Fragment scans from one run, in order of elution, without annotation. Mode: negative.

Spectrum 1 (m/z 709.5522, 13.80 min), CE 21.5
m_z <- c(241.217, 288.293, 438.262, 709.552)
h <- c(381, 1000, 104, 451)

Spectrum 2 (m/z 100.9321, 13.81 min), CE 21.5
m_z <- c(99.924, 100.924, 100.932, 101.023)
h <- c(383, 398, 1000, 34)

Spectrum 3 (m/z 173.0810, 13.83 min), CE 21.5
m_z <- c(54.964, 59.012, 70.925, 70.929, 84.934, 103.138, 111.080, 137.869, 173.081)
h <- c(55, 60, 190, 170, 70, 68, 608, 72, 1000)

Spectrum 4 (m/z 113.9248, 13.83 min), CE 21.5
m_z <- c(68.994, 69.998, 102.895, 113.925)
h <- c(1000, 854, 45, 467)

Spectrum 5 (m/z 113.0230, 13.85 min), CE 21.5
m_z <- c(68.994)
h <- c(1000)

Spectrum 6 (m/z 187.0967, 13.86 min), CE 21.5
m_z <- c(64.896, 99.100, 101.094, 125.096, 143.898, 158.892, 159.893, 187.097)
h <- c(34, 37, 35, 455, 81, 63, 94, 1000)

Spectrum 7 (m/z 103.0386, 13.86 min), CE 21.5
m_z <- c(57.033, 59.049, 103.039)
h <- c(1000, 136, 197)

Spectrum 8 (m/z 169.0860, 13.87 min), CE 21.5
m_z <- c(53.943, 66.068, 70.900, 71.049, 125.060, 125.096, 169.086)
h <- c(66, 71, 397, 107, 76, 1000, 329)

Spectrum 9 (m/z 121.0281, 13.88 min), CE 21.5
m_z <- c(53.294, 56.310, 58.527, 70.291, 70.296, 77.091, 85.316, 86.649, 94.782, 99.149, 108.430, 108.448, 121.028)
h <- c(34, 35, 38, 196, 139, 44, 36, 42, 36, 40, 37, 39, 1000)

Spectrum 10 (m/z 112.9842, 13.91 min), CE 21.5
m_z <- c(68.994, 112.984)
h <- c(1000, 95)

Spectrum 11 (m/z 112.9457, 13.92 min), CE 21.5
m_z <- c(68.994)
h <- c(1000)

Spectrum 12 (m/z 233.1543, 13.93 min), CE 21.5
m_z <- c(83.049, 88.878, 188.942, 207.066, 233.154)
h <- c(22, 15, 25, 16, 1000)

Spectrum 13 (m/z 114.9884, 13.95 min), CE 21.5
m_z <- c(68.994, 99.924)
h <- c(930, 1000)

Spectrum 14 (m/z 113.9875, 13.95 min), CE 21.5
m_z <- c(68.994, 69.998, 97.930, 113.987)
h <- c(1000, 854, 73, 198)

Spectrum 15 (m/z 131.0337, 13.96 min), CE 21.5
m_z <- c(85.064, 87.044, 99.925, 113.925, 131.034)
h <- c(293, 1000, 320, 754, 380)

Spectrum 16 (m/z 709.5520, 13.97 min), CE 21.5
m_z <- c(241.217, 288.293, 438.262, 709.552)
h <- c(331, 1000, 76, 514)

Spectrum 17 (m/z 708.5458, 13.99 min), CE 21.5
m_z <- c(241.217, 287.286, 288.293, 438.264, 708.547)
h <- c(435, 1000, 211, 95, 412)

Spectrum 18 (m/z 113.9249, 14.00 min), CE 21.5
m_z <- c(68.994, 69.998, 113.925)
h <- c(1000, 875, 396)

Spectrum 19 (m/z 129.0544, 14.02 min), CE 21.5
m_z <- c(50.724, 53.345, 71.066, 85.028)
h <- c(212, 251, 1000, 616)

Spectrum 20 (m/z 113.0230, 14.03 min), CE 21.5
m_z <- c(68.994)
h <- c(1000)

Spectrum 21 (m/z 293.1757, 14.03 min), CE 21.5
m_z <- c(174.885, 221.154, 236.105, 260.878, 293.178)
h <- c(111, 657, 1000, 188, 519)

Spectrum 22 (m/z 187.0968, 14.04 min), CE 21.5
m_z <- c(113.924, 115.847, 125.096, 126.099, 140.997, 142.897, 143.070, 143.898, 152.101, 158.892, 159.893, 187.097)
h <- c(50, 30, 495, 37, 45, 78, 30, 87, 31, 155, 184, 1000)

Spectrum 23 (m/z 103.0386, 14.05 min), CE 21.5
m_z <- c(57.033, 59.049, 70.903, 103.039)
h <- c(1000, 232, 674, 372)

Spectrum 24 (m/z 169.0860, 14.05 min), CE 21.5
m_z <- c(125.059, 125.096, 169.086)
h <- c(91, 1000, 223)

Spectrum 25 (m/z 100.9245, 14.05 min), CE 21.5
m_z <- c(61.726, 65.112, 68.824, 71.210, 71.214, 100.924)
h <- c(43, 41, 37, 190, 78, 1000)

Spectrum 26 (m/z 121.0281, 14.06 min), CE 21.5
m_z <- c(71.211, 100.676, 108.441, 121.028)
h <- c(130, 29, 36, 1000)

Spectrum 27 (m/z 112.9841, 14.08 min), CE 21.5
m_z <- c(68.994, 112.984)
h <- c(1000, 96)

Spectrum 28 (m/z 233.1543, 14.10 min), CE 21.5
m_z <- c(70.942, 70.946, 83.049, 188.941, 233.154)
h <- c(60, 32, 33, 27, 1000)

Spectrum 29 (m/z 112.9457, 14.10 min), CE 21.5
m_z <- c(68.994)
h <- c(1000)

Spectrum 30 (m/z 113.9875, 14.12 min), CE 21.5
m_z <- c(68.994, 69.998, 70.901, 70.905, 113.988)
h <- c(1000, 849, 63, 150, 213)

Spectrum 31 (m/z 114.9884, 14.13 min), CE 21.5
m_z <- c(68.994, 88.970, 97.930, 99.924)
h <- c(912, 99, 104, 1000)

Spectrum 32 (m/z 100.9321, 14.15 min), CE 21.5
m_z <- c(99.924, 100.924, 100.932, 100.944)
h <- c(404, 474, 1000, 134)

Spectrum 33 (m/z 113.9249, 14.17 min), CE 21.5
m_z <- c(68.994, 69.998, 97.930, 113.925)
h <- c(1000, 868, 53, 465)

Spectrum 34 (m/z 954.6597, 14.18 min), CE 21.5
m_z <- c(277.218, 279.233, 474.261, 736.361, 736.493)
h <- c(262, 497, 40, 44, 1000)

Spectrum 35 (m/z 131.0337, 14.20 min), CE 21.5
m_z <- c(71.062, 71.065, 77.041, 85.064, 87.044, 99.924, 113.925, 118.125, 131.034)
h <- c(289, 1000, 159, 282, 492, 256, 434, 180, 237)

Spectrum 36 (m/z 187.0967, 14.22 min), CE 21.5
m_z <- c(60.904, 125.096, 142.897, 143.070, 143.898, 158.892, 159.893, 168.868, 169.086, 187.097)
h <- c(26, 379, 69, 48, 90, 66, 147, 32, 33, 1000)

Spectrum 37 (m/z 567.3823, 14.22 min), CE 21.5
m_z <- c(63.044, 149.026, 225.069, 283.216, 360.992, 414.932, 521.340, 567.382)
h <- c(57, 25, 41, 26, 23, 27, 116, 1000)

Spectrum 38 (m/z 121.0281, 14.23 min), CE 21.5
m_z <- c(62.026, 70.901, 70.905, 87.987, 121.028)
h <- c(34, 172, 73, 36, 1000)

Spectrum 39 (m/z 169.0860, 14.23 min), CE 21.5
m_z <- c(71.049, 81.925, 92.985, 125.060, 125.096, 157.913, 169.086)
h <- c(92, 77, 73, 79, 1000, 88, 397)

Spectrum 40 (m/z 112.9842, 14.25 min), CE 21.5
m_z <- c(68.994, 112.984)
h <- c(1000, 111)

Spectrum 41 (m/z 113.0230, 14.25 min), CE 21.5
m_z <- c(68.994)
h <- c(1000)

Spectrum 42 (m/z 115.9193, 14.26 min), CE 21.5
m_z <- c(70.883, 98.023, 99.924, 115.919)
h <- c(28, 6, 96, 1000)

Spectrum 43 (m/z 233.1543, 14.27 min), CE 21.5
m_z <- c(56.500, 70.205, 83.049, 84.264, 95.205, 165.017, 233.154)
h <- c(12, 120, 20, 14, 12, 13, 1000)

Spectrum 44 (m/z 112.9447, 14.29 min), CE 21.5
m_z <- c(68.994)
h <- c(1000)

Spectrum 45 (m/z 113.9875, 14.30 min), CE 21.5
m_z <- c(68.920, 68.994, 69.998, 97.930, 113.987)
h <- c(46, 1000, 979, 58, 192)

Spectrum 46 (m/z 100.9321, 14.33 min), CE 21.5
m_z <- c(99.924, 100.902, 100.924, 100.932)
h <- c(450, 36, 495, 1000)

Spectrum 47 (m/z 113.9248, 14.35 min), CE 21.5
m_z <- c(68.994, 69.998, 97.930, 113.925)
h <- c(1000, 870, 52, 377)

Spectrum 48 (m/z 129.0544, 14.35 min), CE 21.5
m_z <- c(85.028, 85.880, 86.957)
h <- c(1000, 705, 603)

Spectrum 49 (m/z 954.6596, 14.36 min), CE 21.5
m_z <- c(277.217, 279.233, 736.492)
h <- c(344, 455, 1000)

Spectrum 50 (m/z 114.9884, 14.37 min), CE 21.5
m_z <- c(68.994, 78.006, 97.930, 99.924)
h <- c(1000, 98, 140, 968)

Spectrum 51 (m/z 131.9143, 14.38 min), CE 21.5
m_z <- c(70.905, 88.047, 99.924, 115.919)
h <- c(320, 56, 206, 1000)

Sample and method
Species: Solanum lycopersicum
Mass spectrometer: Thermo Q Exactive Plus Orbitrap
Method: C30 reversed phase, negative mode
Material: roots
Treatment: control (no waterlogging)
Strain: Moneymaker
Extract: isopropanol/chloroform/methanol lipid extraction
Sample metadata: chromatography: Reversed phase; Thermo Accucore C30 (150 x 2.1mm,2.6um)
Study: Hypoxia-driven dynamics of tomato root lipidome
